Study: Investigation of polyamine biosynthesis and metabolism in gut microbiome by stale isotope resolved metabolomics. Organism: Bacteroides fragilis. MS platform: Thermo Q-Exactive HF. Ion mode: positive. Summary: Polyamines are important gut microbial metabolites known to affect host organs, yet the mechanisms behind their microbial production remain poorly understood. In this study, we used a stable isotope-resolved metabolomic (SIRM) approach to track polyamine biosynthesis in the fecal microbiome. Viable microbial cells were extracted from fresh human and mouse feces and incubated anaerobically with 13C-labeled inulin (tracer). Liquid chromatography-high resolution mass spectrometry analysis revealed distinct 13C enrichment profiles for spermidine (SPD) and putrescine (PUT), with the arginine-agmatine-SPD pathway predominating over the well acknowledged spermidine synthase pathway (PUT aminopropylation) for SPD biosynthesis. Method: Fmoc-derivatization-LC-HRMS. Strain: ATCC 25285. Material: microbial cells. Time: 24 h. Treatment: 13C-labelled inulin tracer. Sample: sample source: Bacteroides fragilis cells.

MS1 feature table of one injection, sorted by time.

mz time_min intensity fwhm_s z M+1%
345.5920 7.80 1.1e6 11 - -
240.1383 7.81 3.5e6 8 1 20
368.1967 7.81 1.6e6 12 - -
605.1858 7.81 1.2e6 5 1 47
455.1135 7.81 1.2e6 5 - -
532.2443 7.81 7.7e5 12 - -
622.4211 7.82 4.8e6 7 1 43
189.0441 7.82 2.9e6 18 2 34
386.0812 7.82 2.0e6 10 1 19
633.1540 7.82 1.0e6 11 - -
372.1023 7.82 7.7e5 11 - -
198.0493 7.83 6.8e6 11 2 21
383.1599 7.83 4.4e6 11 - -
381.1025 7.83 3.6e6 9 - -
358.0865 7.83 3.1e6 9 1 18
619.1657 7.83 1.8e6 9 1 37
411.0861 7.83 1.6e6 7 - -
583.3739 7.83 1.5e6 6 1 40
317.0807 7.83 1.5e6 8 - -
401.0477 7.83 8.2e5 8 - -
228.1958 7.84 6.1e6 14 1 16
516.6470 7.84 1.3e6 7 2 66
320.0892 7.84 1.2e6 15 - -
417.1420 7.84 1.1e6 6 - -
315.1338 7.84 1.0e6 13 - -
345.9262 7.84 1.0e6 8 - -
501.1687 7.84 9.4e5 9 - -
514.1574 7.84 9.1e5 6 - -
116.0344 7.85 5.6e6 3 - -
304.8747 7.85 1.8e6 6 - -
677.1713 7.85 1.2e6 8 1 56
465.6309 7.85 1.0e6 6 2 58
543.1598 7.86 2.0e6 8 - -
120.0293 7.86 2.0e6 13 - -
384.1636 7.86 1.3e6 10 - -
88.0237 7.86 1.1e6 10 - -
197.0597 7.86 8.1e5 8 - -
494.6337 7.87 3.2e6 7 2 61
455.1024 7.87 1.9e6 14 - -
375.1107 7.87 9.9e5 9 - -
359.1350 7.88 8.4e6 8 1 18
523.6363 7.88 6.4e6 13 2 60
640.4592 7.88 6.1e6 10 1 40
469.0918 7.88 4.6e6 15 - -
159.0765 7.88 4.5e6 8 1 11
339.1707 7.88 2.2e6 14 1 29
685.4056 7.88 1.9e6 8 1 47
691.1590 7.88 1.7e6 9 1 39
208.5678 7.88 1.2e6 14 - -
572.1627 7.88 9.8e5 4 - -
711.3141 7.88 9.5e5 8 1 42
486.1788 7.88 9.5e5 13 - -
382.1057 7.88 8.8e5 8 - -
441.3725 7.88 8.8e5 9 - -
423.3621 7.88 8.6e5 17 - -
136.0619 7.88 8.4e5 9 - -
134.0448 7.89 5.2e6 4 - -
76.0399 7.89 2.3e6 9 - -
543.6616 7.89 1.5e6 9 2 41
186.5415 7.89 1.4e6 17 - -
179.0709 7.89 1.4e6 3 - -
178.9508 7.89 9.9e5 5 - -
92.0374 7.89 8.5e5 32 - -
450.2282 7.90 2.3e6 6 - -
672.1861 7.90 2.0e6 2 2 57
245.0349 7.90 1.9e6 17 - -
544.6501 7.90 1.8e6 8 2 82
639.4558 7.91 8.4e6 9 - -
470.2050 7.91 4.6e6 15 - -
682.4786 7.91 1.9e6 7 - -
524.2392 7.91 1.8e6 9 - -
579.2811 7.91 1.4e6 15 1 37
642.4651 7.91 1.1e6 8 - -
400.2505 7.91 7.7e5 11 - -
731.1946 7.92 4.4e6 9 - -
749.1650 7.92 3.7e6 13 1 48
733.1891 7.92 2.4e6 10 - -
593.2969 7.92 2.4e6 15 1 46
194.0964 7.92 2.3e6 6 - -
470.0950 7.92 1.3e6 16 - -
199.1231 7.92 1.2e6 10 - -
309.0507 7.92 1.1e6 13 - -
513.1086 7.92 9.7e5 12 - -
611.2022 7.92 9.7e5 5 - -
390.1810 7.92 9.0e5 5 - -
107.9640 7.92 7.8e5 15 - -
595.2072 7.92 7.8e5 3 - -
553.6421 7.93 6.7e6 10 - -
394.0695 7.93 4.8e6 10 1 25
256.0968 7.93 4.2e6 10 1 26
179.0761 7.93 4.0e6 9 - -
554.1436 7.93 2.1e6 10 - -
179.2222 7.93 1.6e6 5 - -
179.1004 7.93 1.1e6 13 - -
177.0700 7.93 9.8e5 9 - -
353.5637 7.93 8.6e5 4 - -
134.0449 7.94 6.9e6 9 - -
272.2948 7.94 2.9e6 9 - -
101.0237 7.94 2.8e6 10 - -
551.1755 7.94 2.3e6 9 - -
298.1074 7.94 2.0e6 10 - -
731.6961 7.94 1.8e6 7 - -
599.1958 7.94 1.6e6 8 - -
178.3934 7.94 1.2e6 5 - -
351.0429 7.94 1.0e6 7 - -
296.0457 7.94 9.1e5 12 - -
643.1841 7.94 8.0e5 9 - -
312.1229 7.95 8.3e6 13 - -
226.1549 7.95 2.9e6 9 1 17
133.1248 7.95 2.3e6 10 - -
722.2023 7.95 1.9e6 6 2 62
471.2084 7.95 1.6e6 12 - -
273.0298 7.95 1.6e6 10 - -
401.1708 7.95 1.6e6 12 - -
88.2968 7.95 1.3e6 10 - -
773.1316 7.95 1.2e6 11 - -
351.2715 7.95 1.1e6 9 - -
160.1073 7.95 1.1e6 9 - -
734.1921 7.95 1.1e6 14 - -
355.1159 7.95 1.1e6 10 - -
746.2377 7.95 9.9e5 12 - -
487.1290 7.95 9.6e5 13 - -
736.1796 7.95 9.0e5 13 - -
459.2032 7.96 7.1e6 9 1 26
291.0402 7.96 2.2e6 12 - -
209.1287 7.96 1.9e6 10 - -
255.0193 7.96 1.0e6 7 - -
565.2658 7.96 7.8e5 13 - -
728.3494 7.97 7.4e6 10 1 49
175.1078 7.97 2.2e6 9 - -
212.1069 7.97 1.9e6 11 - -
231.0289 7.97 1.3e6 18 - -
195.0078 7.97 1.3e6 16 - -
294.1125 7.97 1.2e6 7 - -
473.1135 7.97 8.9e5 14 - -
775.1287 7.97 8.8e5 11 - -
98.0605 7.98 5.6e6 10 - -
398.2439 7.98 4.6e6 13 1 30
253.1376 7.98 3.2e6 9 - -
598.6941 7.98 2.8e6 12 - -
304.8742 7.98 2.5e6 5 - -
551.6769 7.98 1.9e6 11 2 57
88.2950 7.98 1.7e6 10 - -
195.0806 7.98 1.4e6 14 - -
995.4068 7.98 1.1e6 10 - -
545.6513 7.98 9.8e5 10 - -
344.6204 7.98 9.2e5 12 - -
179.0780 7.99 3.7e6 6 - -
205.0754 7.99 2.6e6 10 2 31
735.1752 7.99 2.2e6 14 - -
158.0943 7.99 1.5e6 9 - -
207.0406 7.99 1.1e6 16 - -
558.2229 7.99 1.0e6 9 - -
211.1441 7.99 9.0e5 8 - -
366.0423 7.99 8.7e5 14 - -
199.0294 8.00 3.2e6 20 - -
469.1191 8.00 9.7e5 13 - -
352.1545 8.00 8.5e5 9 - -
511.1199 8.00 8.2e5 15 - -
527.0974 8.00 4.3e6 14 - -
254.1498 8.00 4.3e6 10 1 17
227.0242 8.00 3.7e6 19 - -
353.2061 8.00 3.4e6 7 - -
180.1014 8.00 2.9e6 9 - -
218.0469 8.00 2.4e6 8 2 31
549.7122 8.00 1.4e6 9 2 66
730.3557 8.00 1.3e6 13 - -
623.4607 8.00 1.1e6 10 - -
161.1106 8.00 8.0e5 8 - -
362.7994 8.01 1.5e6 13 - -
548.2488 8.01 1.2e6 7 2 96
522.1728 8.01 9.0e5 11 - -
313.1264 8.02 1.7e6 14 - -
599.6995 8.02 1.3e6 10 2 47
222.0190 8.02 1.3e6 18 - -
228.1707 8.02 9.6e5 9 - -
443.1601 8.03 5.3e6 11 1 36
213.0183 8.03 4.7e6 16 - -
216.5834 8.03 2.5e6 9 - -
622.4575 8.03 2.2e6 10 - -
217.0400 8.03 1.8e6 18 - -
413.1651 8.03 1.4e6 11 - -
264.1018 8.03 1.3e6 7 - -
472.2208 8.03 1.0e6 12 - -
228.9907 8.03 9.3e5 17 - -
524.1702 8.03 8.8e5 14 - -
362.2974 8.04 2.8e6 13 - -
335.1389 8.04 2.6e6 8 - -
190.0024 8.04 1.8e6 16 - -
528.1006 8.04 1.2e6 13 - -
627.2811 8.04 8.5e5 7 - -
206.5389 8.05 3.7e6 18 - -
90.0555 8.05 1.1e6 9 - -
314.2961 8.05 7.8e5 8 - -
312.2897 8.06 2.3e6 15 1 30
171.9918 8.06 1.8e6 18 - -
321.1234 8.06 1.1e6 9 - -
439.3571 8.06 8.6e5 8 - -
265.1099 8.06 7.9e5 6 - -
158.1540 8.07 5.6e6 14 1 11
